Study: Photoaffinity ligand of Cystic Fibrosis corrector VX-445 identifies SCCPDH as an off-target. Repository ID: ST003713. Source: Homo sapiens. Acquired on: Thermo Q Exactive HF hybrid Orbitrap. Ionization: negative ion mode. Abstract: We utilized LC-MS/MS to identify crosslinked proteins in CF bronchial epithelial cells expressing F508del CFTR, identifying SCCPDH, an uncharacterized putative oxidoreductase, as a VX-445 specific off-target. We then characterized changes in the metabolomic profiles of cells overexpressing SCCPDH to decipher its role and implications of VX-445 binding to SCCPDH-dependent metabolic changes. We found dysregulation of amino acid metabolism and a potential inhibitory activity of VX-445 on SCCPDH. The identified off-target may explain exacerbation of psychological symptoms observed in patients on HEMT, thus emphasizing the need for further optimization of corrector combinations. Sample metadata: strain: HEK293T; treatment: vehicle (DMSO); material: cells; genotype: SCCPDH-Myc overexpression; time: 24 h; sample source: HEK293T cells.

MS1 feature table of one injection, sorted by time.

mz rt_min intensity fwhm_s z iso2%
224.909 0.02 8.8e4 2 - -
104.928 0.02 2.4e4 2 - -
353.849 0.03 8.0e4 2 - -
307.856 0.03 5.5e4 3 - -
191.929 0.03 5.2e4 4 - -
145.941 0.03 4.0e4 4 - -
358.847 0.03 2.7e4 7 - -
180.899 0.03 1.5e5 5 - -
188.933 0.03 1.3e5 4 - -
334.864 0.03 1.1e5 3 - -
486.766 0.03 8.9e4 6 - -
554.720 0.03 6.0e4 3 - -
335.862 0.03 5.9e4 3 - -
308.864 0.03 5.8e4 3 - -
476.776 0.03 3.6e4 4 - -
480.794 0.03 3.6e4 3 - -
586.692 0.03 3.3e4 4 - -
340.855 0.03 3.3e4 4 - -
482.789 0.04 2.0e5 3 1 23
326.830 0.04 1.6e5 3 1 27
136.909 0.04 6.2e4 4 - -
189.931 0.04 6.1e4 5 - -
182.896 0.04 4.8e4 4 - -
384.846 0.04 2.4e4 8 - -
134.865 0.06 9.9e4 45 - -
106.041 0.10 2.5e5 1 - -
83.025 0.11 2.5e4 1 - -
106.041 0.13 9.0e4 2 - -
106.041 0.19 1.2e5 1 - -
106.041 0.21 1.9e5 1 - -
106.041 0.26 1.7e5 2 - -
160.842 0.28 1.2e5 62 - -
162.839 0.28 1.1e5 62 - -
164.836 0.29 3.6e4 34 - -
106.040 0.40 2.4e5 1 - -
106.041 0.50 1.6e5 1 - -
106.041 0.54 8.6e4 2 - -
132.867 0.58 2.6e5 39 - -
106.041 0.64 2.6e5 1 - -
173.926 0.64 4.2e4 52 - -
192.929 0.67 6.7e4 70 - -
117.928 0.67 4.1e4 59 - -
144.923 0.71 6.0e4 68 - -
106.041 0.72 1.7e5 4 - -
106.041 0.78 1.5e5 2 - -
106.041 0.80 1.5e5 1 - -
99.926 0.80 4.0e4 57 - -
115.920 0.81 7.5e4 53 - -
106.041 0.87 2.5e5 1 - -
106.041 0.94 1.2e5 1 - -
116.928 0.94 2.7e5 5 - -
106.041 1.06 2.0e5 1 - -
106.041 1.12 8.1e4 3 - -
489.278 1.17 5.9e4 6 1 -
557.109 1.18 2.5e4 4 - -
485.069 1.19 1.5e5 4 1 10
589.063 1.19 5.6e4 3 1 -
365.024 1.19 2.8e4 8 - -
825.110 1.19 3.5e4 4 - -
603.115 1.19 3.1e4 4 - -
403.066 1.20 7.6e4 3 - -
473.283 1.20 5.7e4 4 1 -
447.093 1.20 4.2e4 4 - -
165.040 1.20 4.7e4 4 - -
444.973 1.20 3.0e4 3 - -
241.011 1.21 5.8e4 20 - -
195.999 1.21 1.9e5 2 - -
330.046 1.21 5.1e4 4 - -
239.060 1.21 4.8e4 5 - -
331.044 1.21 3.7e4 3 - -
394.976 1.21 3.2e4 4 - -
321.063 1.21 2.4e4 3 - -
223.020 1.21 2.4e4 20 - -
307.195 1.21 7.8e4 4 1 -
98.949 1.21 5.8e4 4 - -
376.052 1.21 5.6e4 4 1 -
277.166 1.21 3.9e4 4 - -
313.079 1.21 2.8e4 4 - -
297.244 1.22 4.3e4 4 - -
351.222 1.22 4.1e4 4 - -
337.206 1.22 3.1e4 4 - -
171.831 1.22 2.6e4 2 - -
321.211 1.22 7.0e4 4 1 -
344.979 1.22 3.6e4 4 - -
330.051 1.22 3.3e4 5 - -
223.028 1.22 2.5e4 4 - -
323.172 1.23 1.4e5 4 1 -
279.164 1.23 7.0e4 4 - -
273.017 1.23 5.0e4 20 - -
309.175 1.23 5.5e4 4 - -
553.251 1.23 4.9e4 6 - -
239.129 1.23 4.7e4 6 - -
313.239 1.23 2.9e4 5 - -
479.214 1.24 6.0e4 6 1 -
96.960 1.24 4.9e4 5 - -
353.216 1.24 3.1e4 4 - -
155.144 1.24 2.6e4 4 - -
249.150 1.24 2.5e4 5 - -
171.831 1.24 2.4e4 3 - -
257.819 1.24 1.3e5 5 - -
169.833 1.24 5.6e4 10 - -
247.044 1.24 5.4e4 4 - -
353.201 1.24 4.1e4 4 - -
395.248 1.24 3.0e4 4 - -
295.155 1.24 2.8e4 5 - -
167.836 1.25 6.6e4 10 - -
391.162 1.25 7.7e4 6 1 -
417.211 1.25 7.6e4 4 1 -
283.080 1.25 4.6e4 4 - -
259.816 1.25 4.2e4 6 - -
255.197 1.25 3.5e4 4 - -
207.139 1.25 3.4e4 4 - -
447.188 1.25 2.6e4 12 - -
451.183 1.26 3.5e4 7 - -
230.986 1.26 3.3e4 4 - -
199.805 1.26 1.7e5 6 - -
509.224 1.26 6.4e4 5 - -
595.299 1.26 3.1e4 6 - -
134.894 1.26 3.0e4 7 - -
475.219 1.26 2.7e4 8 - -
435.188 1.27 1.7e5 5 1 -
255.822 1.27 1.1e5 6 - -
537.256 1.27 8.5e4 6 1 -
447.224 1.27 8.4e4 4 1 -
389.182 1.27 6.3e4 8 - -
253.145 1.27 4.7e4 4 - -
201.802 1.27 4.2e4 7 - -
423.188 1.27 4.2e4 6 - -
465.198 1.27 4.0e4 5 - -
611.294 1.27 3.9e4 6 1 -
244.985 1.27 3.0e4 5 - -
463.219 1.27 1.4e5 5 1 -
509.261 1.27 4.2e4 6 - -
285.207 1.27 3.8e4 5 - -
491.214 1.27 3.4e4 6 - -
151.112 1.27 3.3e4 3 - -
269.176 1.27 3.0e4 4 - -
497.025 1.27 2.6e4 22 - -
335.014 1.27 2.5e4 23 - -
397.227 1.27 2.5e4 3 - -
375.166 1.28 5.1e4 12 - -
373.187 1.28 4.8e4 7 - -
505.266 1.28 3.3e4 6 - -
437.203 1.28 3.1e4 7 - -
451.219 1.28 3.1e4 7 - -
193.087 1.28 3.1e4 5 - -
255.160 1.28 2.6e4 3 - -
138.019 1.28 1.8e5 4 - -
239.093 1.28 7.3e4 6 - -
521.261 1.28 6.9e4 6 - -
213.149 1.28 6.1e4 4 - -
435.224 1.28 5.3e4 5 - -
241.145 1.28 5.3e4 5 - -
449.203 1.28 3.9e4 8 - -
271.192 1.28 3.1e4 5 - -
493.266 1.28 2.4e4 5 - -
298.157 1.28 1.2e5 4 - -
293.176 1.28 8.4e4 3 - -
315.137 1.28 6.6e4 4 - -
405.177 1.28 3.0e4 9 - -
199.134 1.28 2.7e4 5 - -
461.204 1.28 2.7e4 6 - -
431.193 1.28 2.6e4 8 - -
97.066 1.29 5.3e4 9 - -
215.165 1.29 3.6e4 4 - -
185.118 1.29 3.0e4 5 - -
315.182 1.29 3.7e4 4 - -
403.161 1.29 3.0e4 5 - -
106.041 1.30 2.4e5 1 - -
243.160 1.30 8.8e4 5 - -
211.097 1.30 8.0e4 7 - -
180.989 1.30 4.5e4 18 - -
433.208 1.30 3.6e4 7 - -
299.187 1.30 2.7e4 6 - -
373.151 1.30 2.6e4 7 - -
341.161 1.30 2.5e4 6 - -
93.009 1.30 7.3e4 4 - -
403.198 1.30 5.6e4 9 - -
431.229 1.30 4.5e4 6 - -
229.144 1.31 5.1e4 6 - -
377.146 1.31 3.9e4 6 - -
359.172 1.31 3.0e4 15 - -
219.030 1.31 1.0e5 4 - -
215.092 1.31 8.3e4 5 - -
361.151 1.31 6.7e4 6 - -
335.135 1.31 4.8e4 4 - -
283.111 1.31 4.5e4 3 - -
299.150 1.31 4.4e4 8 - -
529.031 1.31 2.6e4 17 - -
227.129 1.31 4.7e4 6 - -
301.166 1.31 3.3e4 6 - -
121.029 1.32 9.4e4 4 - -
187.007 1.32 7.8e4 4 - -
347.135 1.32 5.9e4 4 - -
477.235 1.32 4.5e4 9 - -
146.055 1.32 4.2e4 3 - -
144.045 1.32 3.7e4 4 - -
349.151 1.32 3.2e4 6 - -
279.127 1.32 3.1e4 4 - -
309.153 1.32 3.0e4 4 - -
214.994 1.32 2.7e4 20 - -
111.044 1.32 2.6e4 13 - -
285.171 1.32 2.5e4 6 - -
100.933 1.32 1.6e5 68 - -
171.102 1.32 1.3e5 5 - -
113.060 1.32 5.1e4 10 - -
209.004 1.32 4.7e4 20 - -
188.986 1.32 2.5e4 4 - -
99.045 1.33 9.9e4 9 - -
213.113 1.33 3.6e4 5 - -
257.103 1.33 3.6e4 12 - -
319.140 1.33 3.1e4 7 - -
537.018 1.33 2.5e4 21 - -
135.045 1.33 2.5e4 4 - -
153.092 1.33 2.4e4 8 - -
215.129 1.34 6.1e4 4 - -
333.120 1.34 4.2e4 5 - -
519.027 1.34 2.5e4 20 - -
369.036 1.34 2.5e4 15 - -
199.097 1.34 9.7e4 4 - -
155.071 1.34 6.0e4 9 - -
127.039 1.34 4.6e4 6 - -
257.140 1.34 3.8e4 7 - -
379.162 1.34 3.2e4 7 - -
287.150 1.34 2.7e4 6 - -
333.156 1.35 8.0e4 6 - -
172.991 1.35 6.8e4 4 - -
315.145 1.35 4.6e4 8 - -
146.987 1.35 4.4e4 24 - -
155.107 1.35 4.2e4 4 - -
301.130 1.35 2.5e4 13 - -
213.015 1.35 7.8e4 4 - -
465.234 1.35 3.8e4 8 - -
116.995 1.35 3.3e4 26 - -
187.134 1.35 3.1e4 5 - -
321.119 1.35 2.9e4 4 - -
363.167 1.35 2.8e4 12 - -
393.177 1.35 2.8e4 6 - -
421.208 1.35 2.6e4 7 - -
345.156 1.35 1.2e5 5 1 -
241.108 1.35 1.2e5 5 1 -
201.113 1.35 1.1e5 4 - -
317.124 1.35 9.8e4 5 1 -
407.193 1.35 6.8e4 5 1 -
87.009 1.35 6.5e4 11 - -
481.230 1.35 3.6e4 7 - -
157.086 1.35 3.1e4 8 - -
419.193 1.36 1.0e5 9 1 -
227.092 1.36 5.5e4 5 - -
305.125 1.36 5.0e4 4 - -
347.171 1.36 3.2e4 9 - -
419.033 1.36 2.6e4 18 - -
365.182 1.36 2.4e4 4 - -
391.198 1.36 6.7e4 8 - -
493.230 1.36 5.5e4 11 - -
243.124 1.36 4.8e4 12 - -
162.982 1.36 4.0e4 17 - -
106.041 1.37 1.6e5 2 - -
289.130 1.37 9.1e4 6 - -
173.118 1.37 6.2e4 5 - -
281.143 1.37 4.4e4 3 - -
271.119 1.37 4.3e4 6 - -
567.267 1.37 2.5e4 9 - -
273.135 1.37 6.5e4 10 - -
152.996 1.37 4.1e4 28 - -
185.082 1.38 8.0e4 8 - -
317.161 1.38 7.0e4 7 - -
108.045 1.38 2.9e4 4 - -
228.160 1.38 8.8e4 3 1 -
301.012 1.38 3.0e4 21 - -
341.179 1.38 3.0e4 4 - -
239.129 1.40 3.8e4 4 - -
135.970 1.40 7.1e4 4 - -
333.018 1.40 3.2e4 23 - -
169.087 1.40 2.6e4 12 - -
329.161 1.41 3.3e4 11 - -
236.096 1.41 8.4e4 3 - -
214.145 1.41 7.9e4 3 - -
106.041 1.42 1.7e5 1 - -
331.140 1.42 4.1e4 7 - -
159.102 1.42 3.2e4 6 - -
287.114 1.42 3.2e4 7 - -
157.872 1.43 2.5e4 4 - -
178.880 1.43 7.6e4 3 - -
180.878 1.43 3.4e4 2 - -
740.549 1.44 1.6e5 3 1 9
170.985 1.44 5.5e4 3 - -
255.088 1.44 4.4e4 7 - -
160.062 1.44 2.4e4 3 - -
259.119 1.44 7.8e4 12 1 -
144.991 1.44 6.1e4 22 - -
747.521 1.44 3.3e4 3 - -
200.129 1.44 2.8e4 3 - -
215.092 1.45 7.9e4 7 - -
213.077 1.45 2.5e4 12 - -
173.081 1.45 1.7e5 6 1 -
155.874 1.45 7.4e4 5 - -
261.135 1.46 5.8e4 4 - -
225.008 1.46 2.5e4 3 - -
776.547 1.46 9.2e4 4 - -
229.108 1.46 3.8e4 9 - -
506.289 1.47 1.3e5 3 1 -
797.607 1.47 5.4e4 5 1 -
594.343 1.47 5.0e4 3 1 -
478.294 1.47 4.6e4 4 - -
478.258 1.47 4.3e4 3 - -
364.996 1.47 4.3e4 3 - -
750.531 1.47 3.2e4 4 - -
499.004 1.47 3.1e4 4 - -
747.569 1.47 2.9e4 3 - -
509.008 1.47 2.8e4 4 - -
493.013 1.47 2.7e4 18 - -
531.011 1.47 2.6e4 7 - -
694.432 1.47 2.6e4 3 - -
159.007 1.47 2.5e4 12 - -
485.339 1.47 2.1e5 3 1 -
540.332 1.47 1.6e5 3 1 -
391.290 1.47 7.3e4 3 1 -
483.152 1.47 6.9e4 3 1 -
186.113 1.47 6.9e4 3 - -
528.274 1.47 6.7e4 3 - -
802.564 1.47 5.5e4 5 1 -
371.060 1.47 5.2e4 3 - -
509.289 1.47 4.8e4 4 - -
481.013 1.47 4.7e4 4 - -
777.551 1.47 4.6e4 4 - -
495.029 1.47 4.0e4 4 - -
409.273 1.47 3.9e4 3 - -
568.364 1.47 3.9e4 4 - -
466.998 1.47 3.8e4 4 - -
511.183 1.47 3.4e4 3 - -
409.237 1.47 3.3e4 3 - -
136.862 1.47 3.3e4 2 - -
491.018 1.47 3.2e4 4 - -
287.085 1.47 3.0e4 3 - -
545.026 1.47 2.9e4 5 - -
285.126 1.47 2.8e4 3 - -
554.290 1.47 2.8e4 3 - -
395.257 1.47 2.8e4 4 - -
249.032 1.47 2.8e4 3 - -
249.078 1.47 2.7e4 3 - -
436.284 1.47 2.7e4 3 - -
210.884 1.47 2.6e4 3 - -
301.121 1.47 2.5e4 4 - -
566.347 1.48 9.9e4 4 1 -
199.170 1.48 7.3e4 3 - -
572.385 1.48 7.0e4 3 - -
417.001 1.48 6.7e4 3 - -
241.072 1.48 6.0e4 4 - -
226.978 1.48 5.6e4 2 - -
171.066 1.48 5.1e4 9 - -
552.274 1.48 4.7e4 3 1 -
526.352 1.48 3.7e4 3 - -
480.310 1.48 3.4e4 3 - -
477.002 1.48 3.0e4 4 - -
527.035 1.48 2.8e4 4 - -
566.311 1.48 2.7e4 3 - -
434.991 1.48 2.5e4 4 - -
207.012 1.48 1.3e5 4 - -
384.995 1.48 5.5e4 3 - -
445.032 1.48 4.3e4 4 - -
415.005 1.48 3.0e4 3 - -
127.076 1.48 2.9e4 8 - -
173.046 1.48 2.8e4 3 - -
541.015 1.48 2.4e4 4 - -
137.024 1.49 1.6e5 11 - -
431.016 1.49 8.3e4 4 - -
449.007 1.49 6.2e4 4 - -
463.023 1.49 6.2e4 4 - -
538.316 1.49 5.1e4 4 1 -
459.012 1.49 3.8e4 3 - -
226.801 1.49 3.4e4 3 - -
513.019 1.49 3.3e4 6 - -
477.038 1.49 3.3e4 4 - -
452.279 1.49 3.0e4 3 - -
273.098 1.49 2.9e4 5 - -
252.994 1.49 2.9e4 6 - -
473.027 1.49 2.6e4 4 - -
361.013 1.49 2.6e4 4 - -
159.066 1.49 1.7e5 6 - -
399.010 1.49 9.1e4 4 - -
224.803 1.49 6.6e4 3 - -
524.300 1.49 6.6e4 3 1 -
126.904 1.49 6.4e4 8 - -
115.076 1.49 5.3e4 4 - -
413.026 1.49 5.0e4 4 - -
317.007 1.49 4.8e4 7 - -
394.999 1.49 4.3e4 3 - -
427.005 1.49 4.3e4 4 - -
444.996 1.49 3.6e4 3 - -
136.862 1.49 3.5e4 3 - -
441.021 1.49 3.3e4 3 - -
302.991 1.49 3.0e4 6 - -
377.009 1.49 2.9e4 3 - -
395.035 1.49 2.8e4 3 - -
331.023 1.49 2.7e4 21 - -
123.901 1.49 2.7e4 3 - -
447.012 1.49 2.6e4 4 - -
397.014 1.49 2.6e4 3 - -
599.322 1.49 1.4e5 4 1 -
